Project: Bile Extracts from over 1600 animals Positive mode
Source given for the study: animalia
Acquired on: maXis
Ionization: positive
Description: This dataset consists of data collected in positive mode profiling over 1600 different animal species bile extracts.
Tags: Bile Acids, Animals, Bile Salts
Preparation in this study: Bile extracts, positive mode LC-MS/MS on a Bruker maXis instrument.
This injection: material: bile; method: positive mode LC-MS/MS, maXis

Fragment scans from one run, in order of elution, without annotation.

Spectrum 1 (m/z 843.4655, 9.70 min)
strong (>30%): 158.964 226.953 639.498
medium (5-30%): 158.921 216.922 226.908 640.504
weak (<5%): 159.967 160.968 226.888 227.960 248.887 433.130 640.449

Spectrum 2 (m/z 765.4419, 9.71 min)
strong (>30%): 226.948 639.496 640.495
medium (5-30%): 158.960 175.036 216.924 218.915 354.902 359.252 639.339 639.388 641.497
weak (<5%): 337.270 364.177

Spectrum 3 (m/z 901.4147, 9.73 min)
strong (>30%): 216.922
medium (5-30%): 218.889 218.921 226.950 284.905 352.897 639.465 639.491 640.486
weak (<5%): 158.965 216.862 311.001 354.875 362.915

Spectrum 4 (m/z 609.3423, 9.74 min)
strong (>30%): 200.952 283.262 609.342
medium (5-30%): 135.005 158.969 204.036 208.886 216.896 216.923 226.951 270.975 606.468

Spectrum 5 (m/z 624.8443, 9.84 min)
strong (>30%): 216.922 226.948 622.023
medium (5-30%): 158.964 218.922 540.002 557.997 623.009
weak (<5%): 393.979 455.984 477.949 477.977 558.035 621.886

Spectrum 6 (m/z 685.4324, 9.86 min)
strong (>30%): 685.433

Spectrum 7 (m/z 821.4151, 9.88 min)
strong (>30%): 685.432 686.439
medium (5-30%): 216.923 226.950 686.364 687.432
weak (<5%): 157.090 158.151 158.966 206.897 685.185 686.286 687.352 703.446

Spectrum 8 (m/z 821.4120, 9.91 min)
strong (>30%): 158.964 226.951 685.433
medium (5-30%): 216.916 615.498 616.438 616.487 617.502 686.359 686.445 687.429
weak (<5%): 227.962 344.864 686.314

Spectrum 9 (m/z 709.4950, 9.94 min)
strong (>30%): 641.508 642.511
medium (5-30%): 643.519
weak (<5%): 325.217

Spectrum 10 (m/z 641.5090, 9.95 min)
strong (>30%): 641.508
medium (5-30%): 283.257 311.291
weak (<5%): 312.291 638.591 639.415

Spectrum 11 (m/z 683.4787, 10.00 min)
strong (>30%): 615.491 616.494
medium (5-30%): 313.268 359.252 617.498
weak (<5%): 158.970 303.237 337.266 439.208 618.498

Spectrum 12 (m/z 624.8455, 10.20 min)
strong (>30%): 216.921 226.949 622.032
medium (5-30%): 158.963 216.893 218.086 218.916 393.975 415.962 477.984 539.990 558.010 621.904 623.017

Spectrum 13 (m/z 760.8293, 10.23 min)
strong (>30%): 158.964 216.922 226.952
medium (5-30%): 134.981 200.953 218.920 227.963 268.918 294.939 352.891 354.884 354.916 362.922 420.882

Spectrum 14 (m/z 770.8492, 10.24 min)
strong (>30%): 226.951
medium (5-30%): 158.964 162.051 227.954 294.942 362.926 430.914
weak (<5%): 200.947 216.925 217.079 298.029 352.884 362.865 429.170

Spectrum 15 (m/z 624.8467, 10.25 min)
strong (>30%): 216.922 226.950 622.024
medium (5-30%): 158.964 218.915 226.883 362.936 393.963 413.979 539.928 540.000 558.027 621.925 623.026

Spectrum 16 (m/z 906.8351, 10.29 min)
strong (>30%): 226.951 362.929
medium (5-30%): 158.967 216.924 218.912 226.895 243.936 294.939 362.866 363.910 430.855 430.917 449.274 617.510

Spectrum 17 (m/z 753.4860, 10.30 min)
strong (>30%): 617.511 618.514
medium (5-30%): 158.962 216.923 619.516
weak (<5%): 211.008 218.915 226.950 319.214 327.217 615.494 617.387 618.410 688.559

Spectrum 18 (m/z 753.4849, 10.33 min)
strong (>30%): 617.508 618.517
medium (5-30%): 135.005 158.966 216.918 319.210 617.408 619.512 687.499
weak (<5%): 132.106 617.266 617.355 687.570 688.582

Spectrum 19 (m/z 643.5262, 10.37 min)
strong (>30%): 643.528
medium (5-30%): 226.946 284.187
weak (<5%): 158.966

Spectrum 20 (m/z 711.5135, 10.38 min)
strong (>30%): 643.525 644.527
medium (5-30%): 643.415 645.534
weak (<5%): 327.224 643.309 644.371 645.469 646.498

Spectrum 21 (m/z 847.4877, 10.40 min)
strong (>30%): 158.964 226.952 643.529
medium (5-30%): 643.470 644.525
weak (<5%): 151.096 226.878 328.229 643.335 643.397 644.347 645.544 721.476 845.449

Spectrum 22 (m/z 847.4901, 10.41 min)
strong (>30%): 158.965 226.952
medium (5-30%): 643.528 644.536
weak (<5%): 158.898 159.971 160.035 184.984 185.114 227.941 501.371 644.444 645.533 845.456

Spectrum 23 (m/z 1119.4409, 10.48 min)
strong (>30%): 226.951 362.924
medium (5-30%): 158.960 227.949 294.937 430.909 498.865 498.918
weak (<5%): 216.910

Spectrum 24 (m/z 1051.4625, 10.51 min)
strong (>30%): 226.951
medium (5-30%): 158.965 227.946 294.939 362.921
weak (<5%): 156.988 159.037 198.959 216.911 226.842 226.887 294.908 363.869

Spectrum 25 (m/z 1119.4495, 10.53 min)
strong (>30%): 226.950
medium (5-30%): 158.962 227.939 294.940 362.920 430.902 643.527
weak (<5%): 216.915 363.934 430.853 498.903 848.905 925.631

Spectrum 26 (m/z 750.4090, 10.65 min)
strong (>30%): 709.379 710.386 711.382
medium (5-30%): 709.252 712.384
weak (<5%): 216.921 226.948 693.357 695.348 713.391 750.403

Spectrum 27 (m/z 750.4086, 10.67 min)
strong (>30%): 709.383 710.382 711.381
medium (5-30%): 158.962 216.917 226.952 711.274 712.381
weak (<5%): 409.006 693.361 695.349 709.217 713.376 750.406

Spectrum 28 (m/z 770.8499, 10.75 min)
strong (>30%): 226.952
medium (5-30%): 158.963 195.098 216.916 226.901 294.928 362.923 430.895 430.922
weak (<5%): 227.948 295.937 298.020 498.906 597.486

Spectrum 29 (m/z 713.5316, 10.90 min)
strong (>30%): 645.539 646.556
medium (5-30%): 158.959 172.028 226.945 645.441 647.549 710.602
weak (<5%): 381.238 711.189

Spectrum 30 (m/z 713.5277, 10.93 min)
strong (>30%): 645.537 646.543
medium (5-30%): 647.537
weak (<5%): 327.233 329.239 330.238 643.491 645.300 645.354 645.398 711.616
